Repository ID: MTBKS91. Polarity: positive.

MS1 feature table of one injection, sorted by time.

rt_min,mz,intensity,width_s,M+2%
1.10,130.050,1.3e7,5,-
1.10,134.045,1.7e6,9,-
1.12,210.061,1.7e6,8,-
1.14,147.076,1.8e7,6,-
1.14,104.107,1.9e6,6,-
1.16,148.060,2.1e7,4,-
1.16,130.050,1.0e7,5,-
1.16,150.058,2.0e6,7,-
1.18,118.086,2.5e6,12,-
1.20,148.060,1.8e7,9,-
1.20,130.050,1.0e7,12,-
1.20,360.150,7.6e5,14,-
1.22,103.112,2.5e6,11,-
1.22,132.102,1.7e6,5,-
1.22,325.113,1.7e6,27,-
1.22,261.037,5.6e5,21,-
1.24,147.076,1.1e7,9,-
1.24,145.049,1.0e6,9,-
1.26,121.122,5.5e6,9,-
1.26,198.097,9.3e5,13,-
1.28,244.093,1.4e6,7,2
1.28,177.039,1.1e6,9,-
1.28,145.049,1.0e6,14,-
1.28,163.060,8.9e5,10,-
1.28,180.086,4.7e5,13,-
1.30,103.112,2.8e6,11,-
1.30,193.034,1.4e6,19,-
1.30,325.043,1.1e6,6,-
1.30,175.024,6.5e5,20,-
1.30,112.050,5.4e5,7,-
1.32,150.058,1.3e7,7,5
1.32,695.133,1.7e6,4,-
1.32,133.032,1.6e6,4,4
1.32,655.154,1.1e6,4,-
1.32,189.123,6.2e5,6,-
1.34,308.091,3.2e7,5,5
1.34,348.070,2.8e7,5,1
1.34,150.058,1.7e7,5,4
1.34,121.122,5.8e6,11,-
1.34,132.102,2.8e6,9,-
